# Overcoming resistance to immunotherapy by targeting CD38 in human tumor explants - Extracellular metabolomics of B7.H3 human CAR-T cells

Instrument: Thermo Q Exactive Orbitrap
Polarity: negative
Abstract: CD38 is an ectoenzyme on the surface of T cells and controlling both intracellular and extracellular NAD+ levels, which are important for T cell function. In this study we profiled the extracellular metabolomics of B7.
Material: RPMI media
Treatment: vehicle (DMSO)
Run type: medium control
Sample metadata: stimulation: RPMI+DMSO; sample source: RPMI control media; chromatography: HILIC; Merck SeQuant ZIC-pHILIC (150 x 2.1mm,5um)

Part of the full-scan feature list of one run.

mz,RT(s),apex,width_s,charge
121.052,10,2.7e6,5,-
171.067,10,2.6e6,5,-
163.062,10,2.4e6,5,-
131.036,10,2.2e6,5,1
148.051,10,2.1e6,5,-
133.052,10,1.9e6,5,-
157.052,10,1.8e6,5,-
118.041,10,1.8e6,5,-
122.036,10,1.7e6,5,-
130.041,10,1.6e6,5,-
175.062,10,1.6e6,5,-
159.067,10,1.6e6,5,-
134.036,10,1.4e6,5,-
136.051,10,1.2e6,5,-
147.067,10,1.1e6,5,-
120.056,10,1.1e6,5,-
186.078,10,1.0e6,5,-
189.078,10,1.0e6,5,-
198.078,10,9.9e5,5,-
187.062,10,9.8e5,5,-
202.073,10,9.4e5,5,-
162.067,10,9.3e5,5,-
172.063,10,9.0e5,5,-
216.089,10,8.8e5,5,-
177.078,10,8.6e5,5,-
214.073,10,8.2e5,5,-
232.924,10,8.0e5,5,-
150.067,10,7.8e5,5,-
119.025,10,7.5e5,5,-
160.051,10,7.4e5,5,-
201.078,10,6.9e5,5,-
161.046,10,6.7e5,5,-
200.094,10,6.6e5,5,-
173.047,10,6.4e5,5,-
105.046,10,6.1e5,5,-
144.056,10,6.1e5,5,-
184.062,10,6.1e5,5,-
149.047,10,6.1e5,5,-
210.078,10,6.0e5,5,-
121.041,10,5.9e5,5,-
185.083,10,5.9e5,5,-
173.083,10,5.8e5,5,-
228.089,10,5.6e5,5,-
108.020,10,5.5e5,5,-
225.089,10,5.5e5,5,-
146.072,10,5.3e5,5,-
255.100,10,4.9e5,6,-
241.084,10,4.6e5,6,-
116.025,10,4.6e5,5,-
183.067,10,4.6e5,5,-
190.073,10,4.6e5,6,-
146.036,10,4.5e5,5,-
212.094,10,4.5e5,5,-
166.062,10,4.4e5,5,-
191.094,10,4.3e5,5,-
200.057,10,4.3e5,5,-
174.067,10,4.2e5,5,-
196.063,10,4.2e5,5,-
243.100,10,4.2e5,8,-
158.047,10,4.2e5,5,-
237.089,10,4.1e5,6,-
124.051,10,4.1e5,5,-
135.056,10,4.1e5,5,-
205.073,10,4.1e5,5,-
164.046,10,4.0e5,5,-
156.057,10,4.0e5,8,-
178.062,10,4.0e5,5,-
188.057,10,3.9e5,5,-
211.073,10,3.9e5,6,-
230.104,10,3.9e5,6,-
137.035,10,3.8e5,5,-
135.067,10,3.8e5,10,-
203.093,10,3.7e5,7,-
191.057,10,3.5e5,6,-
213.089,10,3.5e5,5,-
138.067,10,3.4e5,5,-
239.105,10,3.4e5,6,-
193.073,10,3.3e5,10,-
204.089,10,3.3e5,6,-
242.104,10,3.3e5,5,-
174.078,10,3.2e5,6,-
155.036,10,3.2e5,5,-
199.062,10,3.2e5,5,-
226.073,10,3.2e5,5,-
240.089,10,3.2e5,7,-
229.084,10,3.0e5,10,-
223.073,10,3.0e5,5,-
158.036,10,3.0e5,5,-
159.031,10,3.0e5,5,-
194.940,10,2.9e5,5,-
152.046,10,2.9e5,5,-
182.047,10,2.9e5,5,-
169.052,10,2.8e5,7,-
199.074,10,2.8e5,10,-
117.021,10,2.8e5,7,-
164.083,10,2.8e5,5,-
224.094,10,2.8e5,6,-
215.093,10,2.7e5,5,-
213.078,10,2.7e5,7,-
161.083,10,2.7e5,7,-
176.083,10,2.7e5,7,-
253.084,10,2.6e5,6,-
139.051,10,2.6e5,5,-
251.105,10,2.6e5,7,-
132.057,16,2.0e6,5,-
145.052,16,1.4e6,5,-
121.052,16,1.2e6,5,-
163.062,16,1.1e6,5,-
148.051,16,9.3e5,5,-
171.067,16,8.9e5,5,-
232.924,16,7.7e5,5,-
122.036,16,7.7e5,5,-
136.051,16,7.1e5,5,-
133.052,16,7.1e5,5,-
157.052,16,6.8e5,5,-
175.062,16,6.1e5,5,-
118.041,16,6.0e5,5,-
159.067,16,5.9e5,5,-
130.041,16,5.8e5,5,-
147.067,16,4.6e5,5,-
198.078,16,4.2e5,5,-
150.067,16,4.1e5,5,-
162.067,16,4.0e5,5,-
177.078,16,4.0e5,5,-
189.078,16,4.0e5,5,-
202.073,16,3.9e5,5,-
186.078,16,3.7e5,5,-
108.020,16,3.6e5,5,-
214.073,16,3.4e5,5,-
172.063,16,3.4e5,5,-
216.089,16,3.1e5,5,-
160.051,16,2.9e5,5,-
200.094,16,2.9e5,5,-
210.078,16,2.9e5,5,-
173.083,16,2.7e5,5,-
228.089,16,2.6e5,5,-
166.054,30,1.7e6,19,-
232.924,34,1.2e6,5,-
292.891,34,3.9e5,6,-
310.902,34,3.1e5,6,-
166.054,39,1.6e6,5,-
166.054,48,1.6e6,12,-
107.036,59,2.7e6,5,1
132.057,59,2.7e6,5,-
166.054,59,1.8e6,16,-
171.067,59,1.5e6,5,-
145.052,59,1.5e6,5,1
131.036,59,1.1e6,5,1
121.052,59,1.1e6,5,-
157.052,59,1.0e6,5,-
130.041,59,9.1e5,5,-
163.062,59,9.0e5,5,-
148.051,59,8.2e5,5,-
133.052,59,7.8e5,5,-
118.041,59,7.7e5,5,-
159.067,59,6.8e5,5,-
120.056,59,6.5e5,5,-
198.078,59,5.6e5,5,-
186.078,59,5.4e5,5,-
175.062,59,5.2e5,5,-
147.067,59,5.1e5,5,-
189.078,59,4.6e5,5,-
210.078,59,4.5e5,5,-
187.062,59,4.2e5,5,-
177.078,59,4.1e5,5,-
144.057,59,4.0e5,5,-
172.063,59,3.9e5,5,-
162.067,59,3.8e5,5,-
150.067,59,3.8e5,5,-
216.089,59,3.7e5,5,-
185.083,59,3.6e5,5,-
214.073,59,3.5e5,5,-
200.094,59,3.5e5,5,-
225.089,59,3.5e5,5,-
202.073,59,3.3e5,5,-
173.083,59,3.3e5,5,-
146.072,59,3.2e5,5,-
183.067,59,3.2e5,5,-
160.051,59,3.2e5,5,-
201.078,59,3.2e5,5,-
105.046,59,3.1e5,5,-
228.089,59,3.0e5,5,-
212.094,59,2.8e5,5,-
184.062,59,2.6e5,5,-
232.924,71,6.1e5,5,-
166.054,77,1.9e6,19,-
132.056,78,1.2e6,5,-
171.067,78,6.2e5,5,-
130.041,78,3.2e5,5,-
287.142,94,2.3e6,12,-
286.134,94,3.2e5,10,-
489.277,95,5.9e5,10,1
915.601,95,2.7e5,10,-
280.134,96,1.6e6,14,2
569.243,97,4.3e5,12,-
258.121,97,3.1e5,14,2
473.281,97,3.1e5,9,-
587.886,97,2.6e5,8,-
421.226,98,7.1e5,12,-
287.644,98,5.8e5,15,-
485.282,98,4.5e5,8,-
697.294,98,4.2e5,9,1
499.148,98,3.4e5,16,-
655.422,98,3.3e5,12,1
389.236,98,3.0e5,14,-
451.254,98,2.8e5,17,-
274.124,99,2.1e6,16,2
465.288,99,1.3e6,14,1
467.304,99,6.6e5,14,-
820.573,99,6.1e5,15,1
365.246,99,3.8e5,15,-
894.588,99,2.8e5,16,-
868.574,99,2.8e5,17,-
431.337,99,2.6e5,17,-
272.119,101,2.4e6,15,2
311.295,101,7.9e5,13,-
313.078,101,7.8e5,15,-
671.144,101,5.6e5,13,-
280.116,101,4.8e5,13,-
297.046,101,3.8e5,14,-
260.109,101,3.2e5,9,-
353.215,101,2.6e5,8,-
435.957,102,1.5e6,10,-
183.011,102,7.4e5,14,-
485.133,102,7.3e5,16,1
329.248,102,6.4e5,14,-
547.260,102,6.1e5,16,1
393.277,102,5.6e5,14,-
305.248,102,5.3e5,14,-
339.163,102,4.9e5,13,-
239.148,102,4.7e5,12,-
870.589,102,3.6e5,17,-
83.025,102,3.4e5,108,-
437.257,102,3.2e5,8,-
225.634,102,2.8e5,10,-
391.252,102,2.7e5,14,-
327.232,103,2.1e6,14,1
279.232,103,1.2e6,13,1
323.168,103,1.0e6,13,-
266.119,103,9.7e5,15,2
451.273,103,7.9e5,13,1
388.155,103,6.0e5,17,-
241.217,103,5.5e5,14,-
258.103,103,4.5e5,10,-
279.163,103,4.1e5,8,-
222.093,103,4.0e5,15,-
329.269,103,4.0e5,16,-
373.276,103,3.8e5,12,-
463.225,103,3.7e5,10,-
479.304,103,3.7e5,14,-
293.142,103,3.2e5,13,-
407.247,103,3.0e5,9,-
259.111,104,2.7e6,14,2
303.232,104,1.9e6,14,1
301.216,104,7.3e5,13,-
309.173,104,6.7e5,13,-
341.179,104,5.7e5,12,-
471.117,104,5.6e5,10,-
403.306,104,5.0e5,15,-
357.301,104,4.3e5,10,-
630.343,104,4.1e5,14,-
353.200,104,4.0e5,14,-
347.280,104,4.0e5,9,-
325.164,104,3.4e5,18,-
686.423,104,3.1e5,13,-
115.040,104,3.0e5,12,-
349.204,104,2.8e5,16,-
369.980,104,2.7e5,7,-
374.244,105,2.4e6,13,1
309.153,105,1.6e6,13,1
283.137,105,1.6e6,9,-
283.110,105,1.4e6,9,1
255.218,105,1.3e6,16,-
269.248,105,1.2e6,16,1
255.243,105,1.1e6,15,-
343.227,105,8.7e5,13,1
319.228,105,8.2e5,12,-
327.163,105,8.0e5,13,-
225.132,105,7.4e5,13,-
325.147,105,6.7e5,10,1
345.243,105,6.2e5,10,-
311.183,105,6.1e5,13,-
763.564,105,5.2e5,17,-
136.051,105,4.6e5,13,-
221.085,105,4.2e5,12,-
269.085,105,3.8e5,9,-
205.159,105,3.4e5,15,-
283.101,105,3.3e5,12,-
351.161,105,3.2e5,14,-
229.082,105,3.2e5,10,-
395.151,105,3.1e5,9,-
277.217,105,3.0e5,10,-
269.131,105,2.9e5,9,-
337.145,105,2.7e5,9,-
407.164,106,2.8e6,10,1
413.197,106,2.1e6,16,1
227.201,106,2.0e6,17,1
359.222,106,1.3e6,12,-
293.645,106,1.3e6,15,-
295.137,106,1.2e6,10,1
281.124,106,1.2e6,15,2
483.251,106,9.7e5,15,1
279.123,106,8.6e5,15,-
280.952,106,6.5e5,7,-
393.231,106,6.0e5,15,-
399.220,106,4.1e5,8,-
297.116,106,4.1e5,10,-
385.179,106,3.4e5,13,-
230.090,106,3.4e5,13,-
317.211,106,2.9e5,12,-
321.243,106,2.7e5,10,-
258.242,106,2.7e5,17,-
337.053,108,2.0e6,9,1
269.212,108,1.6e6,17,1
379.215,108,1.4e6,10,1
297.243,108,1.4e6,14,1
253.217,108,1.3e6,14,-
277.144,108,1.2e6,12,1
189.104,108,5.8e5,12,-
313.148,108,5.3e5,13,-
482.175,108,5.1e5,12,-
311.132,108,4.9e5,10,-
269.121,108,4.2e5,8,-
232.924,108,4.1e5,12,-
207.069,108,3.5e5,7,-
271.227,109,1.0e6,14,-
361.238,109,8.1e5,13,-
221.154,109,6.7e5,15,-
459.251,109,6.5e5,13,1
239.129,109,5.7e5,8,-
311.222,109,4.8e5,12,-
255.069,109,4.7e5,7,-
240.058,109,4.6e5,10,-
365.200,109,3.9e5,13,-
267.107,109,3.7e5,9,-
295.227,109,3.4e5,12,-
329.186,109,3.3e5,9,-
579.390,109,3.1e5,12,-
209.085,109,3.0e5,5,-
231.069,110,1.3e6,8,-
584.357,110,1.2e6,18,1
257.175,110,7.1e5,14,-
360.226,110,3.8e5,7,-
381.080,110,3.6e5,8,-
343.285,110,2.7e5,13,-
457.236,111,2.4e6,13,-
481.235,111,1.6e6,16,-
223.028,111,1.5e6,13,-
216.124,111,1.3e6,10,-
482.294,111,8.7e5,17,-
335.222,111,7.9e5,13,1
280.621,111,6.7e5,14,-
604.328,111,6.2e5,12,1
375.217,111,5.4e5,10,-
377.200,111,5.4e5,10,-
294.146,111,4.6e5,12,-
299.258,111,4.4e5,14,-
294.653,111,4.2e5,12,-
245.048,111,4.1e5,8,-
333.207,111,3.8e5,10,-
188.096,111,3.7e5,9,-
301.642,111,3.5e5,6,-
549.102,111,3.4e5,8,-
182.096,111,2.9e5,8,-
271.027,111,2.8e5,7,-
236.096,111,2.7e5,5,-
435.251,112,2.6e6,15,1
257.048,112,2.2e6,10,-
582.341,112,1.5e6,20,-
248.079,112,1.4e6,12,2
377.233,112,1.1e6,10,-
329.170,112,1.1e6,14,2
433.235,112,1.1e6,20,1
351.127,112,1.0e6,10,-
409.236,112,1.0e6,13,-
285.043,112,6.4e5,9,-
236.105,112,6.0e5,12,-
315.254,112,5.9e5,9,1
313.238,112,5.8e5,14,-
401.087,112,5.3e5,7,-
351.217,112,4.9e5,9,-
371.015,112,4.7e5,8,-
274.047,112,4.4e5,9,-
337.238,112,4.1e5,10,-
437.268,112,3.6e5,6,-
213.186,112,3.4e5,12,-
285.206,112,3.4e5,10,-
261.149,112,3.2e5,8,-
269.139,112,2.9e5,7,-
456.224,112,2.7e5,5,-
272.124,113,1.5e6,10,-
222.040,113,4.8e5,7,-
211.134,113,3.4e5,6,-
421.237,113,2.6e5,5,-
556.326,114,2.0e6,13,1
501.215,114,8.7e5,9,-
175.088,114,6.1e5,7,-
183.139,114,3.6e5,6,-
496.273,114,3.2e5,6,-
181.054,116,2.5e6,7,-
